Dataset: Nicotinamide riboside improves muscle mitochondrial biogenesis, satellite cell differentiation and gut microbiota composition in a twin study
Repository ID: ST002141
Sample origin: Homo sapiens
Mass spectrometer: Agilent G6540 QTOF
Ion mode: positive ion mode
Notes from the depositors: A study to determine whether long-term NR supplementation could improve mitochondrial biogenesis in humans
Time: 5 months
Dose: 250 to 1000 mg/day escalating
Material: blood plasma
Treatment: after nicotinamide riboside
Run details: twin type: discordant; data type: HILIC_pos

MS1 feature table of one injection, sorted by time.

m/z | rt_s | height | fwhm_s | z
510.115 | 379 | 1.0e3 | 2 | -
499.144 | 379 | 9.7e2 | 3 | -
546.020 | 379 | 5.1e2 | 3 | -
272.231 | 379 | 3.7e2 | 4 | -
359.093 | 380 | 1.1e3 | 5 | -
453.401 | 381 | 4.3e2 | 8 | -
325.200 | 381 | 3.8e2 | 12 | -
309.986 | 381 | 9.8e2 | 6 | -
193.142 | 381 | 6.8e2 | 14 | -
170.127 | 381 | 5.5e2 | 9 | -
104.070 | 382 | 1.5e3 | 13 | -
239.152 | 382 | 5.3e2 | 7 | -
425.362 | 382 | 4.0e2 | 4 | -
396.354 | 382 | 3.9e2 | 6 | -
190.119 | 382 | 2.2e3 | 2 | -
105.953 | 382 | 1.3e3 | 7 | -
364.340 | 382 | 8.3e2 | 23 | -
451.053 | 382 | 7.3e2 | 4 | -
363.309 | 382 | 4.6e2 | 9 | -
199.179 | 382 | 4.3e2 | 9 | -
248.113 | 383 | 5.3e2 | 2 | -
340.349 | 383 | 4.3e2 | 13 | -
282.280 | 383 | 4.0e2 | 10 | -
493.087 | 384 | 6.5e2 | 9 | -
336.325 | 384 | 6.9e2 | 12 | -
736.990 | 385 | 1.3e3 | 15 | -
487.947 | 385 | 1.1e3 | 20 | -
199.131 | 385 | 7.9e2 | 17 | -
369.999 | 385 | 7.7e2 | 5 | -
500.047 | 385 | 6.9e2 | 3 | -
377.326 | 385 | 5.7e2 | 43 | -
210.159 | 385 | 5.7e2 | 5 | -
88.039 | 385 | 4.8e2 | 3 | -
203.064 | 385 | 4.4e2 | 18 | -
162.077 | 385 | 4.3e2 | 4 | -
478.063 | 386 | 2.2e3 | 2 | -
1061.017 | 386 | 2.1e3 | 9 | 1
824.072 | 386 | 1.9e3 | 2 | -
713.008 | 386 | 7.5e2 | 4 | -
243.287 | 386 | 7.5e2 | 10 | -
823.066 | 386 | 6.5e2 | 2 | -
152.118 | 386 | 4.2e2 | 13 | -
333.297 | 386 | 4.1e2 | 4 | -
162.126 | 386 | 3.9e2 | 7 | -
1059.009 | 386 | 1.4e3 | 8 | -
350.326 | 386 | 1.2e3 | 37 | -
1405.017 | 386 | 1.1e3 | 7 | 1
1382.033 | 386 | 1.0e3 | 6 | -
150.076 | 386 | 7.3e2 | 3 | -
1222.014 | 386 | 5.6e2 | 3 | -
303.025 | 386 | 5.5e2 | 6 | -
1421.984 | 386 | 5.5e2 | 4 | 1
1090.960 | 386 | 5.3e2 | 6 | -
469.392 | 386 | 4.5e2 | 13 | -
1059.501 | 386 | 3.8e2 | 4 | -
345.022 | 387 | 2.1e3 | 9 | -
1383.039 | 387 | 2.1e3 | 5 | 1
1436.957 | 387 | 1.5e3 | 6 | 1
132.066 | 387 | 1.2e3 | 5 | -
1435.959 | 387 | 9.2e2 | 5 | -
302.020 | 387 | 7.8e2 | 7 | -
1035.029 | 387 | 7.3e2 | 7 | -
114.055 | 387 | 6.5e2 | 7 | -
247.093 | 387 | 5.8e2 | 6 | -
1381.039 | 387 | 5.7e2 | 4 | -
243.206 | 387 | 5.0e2 | 11 | -
256.174 | 387 | 4.8e2 | 5 | -
1403.022 | 387 | 4.6e2 | 5 | 1
1063.989 | 387 | 4.4e2 | 4 | -
90.935 | 387 | 4.3e2 | 20 | -
283.175 | 387 | 3.8e2 | 6 | -
1080.996 | 387 | 3.8e2 | 5 | -
1036.030 | 387 | 1.8e3 | 6 | -
690.024 | 387 | 1.5e3 | 7 | -
1091.949 | 387 | 9.5e2 | 5 | 1
876.015 | 387 | 5.8e2 | 5 | 2
1075.981 | 387 | 5.6e2 | 7 | -
1060.515 | 387 | 5.2e2 | 4 | -
789.990 | 387 | 5.0e2 | 6 | -
689.015 | 387 | 4.9e2 | 7 | -
1458.941 | 387 | 4.0e2 | 4 | 1
887.505 | 387 | 3.9e2 | 5 | -
131.161 | 387 | 3.9e2 | 6 | -
294.204 | 387 | 3.8e2 | 5 | -
229.199 | 388 | 7.6e2 | 6 | -
712.002 | 388 | 6.0e2 | 12 | -
1460.943 | 388 | 5.9e2 | 6 | 1
1434.964 | 388 | 5.8e2 | 5 | -
1428.008 | 388 | 5.2e2 | 8 | 1
72.080 | 388 | 4.5e2 | 7 | -
174.124 | 388 | 4.1e2 | 2 | -
639.106 | 388 | 4.0e2 | 8 | -
232.014 | 389 | 9.2e2 | 4 | -
787.951 | 389 | 8.7e2 | 10 | -
109.076 | 389 | 8.0e2 | 11 | -
717.014 | 389 | 4.7e2 | 9 | -
331.053 | 389 | 4.4e2 | 8 | -
161.065 | 389 | 4.3e2 | 7 | -
344.014 | 389 | 1.0e3 | 9 | -
201.087 | 389 | 9.8e2 | 4 | -
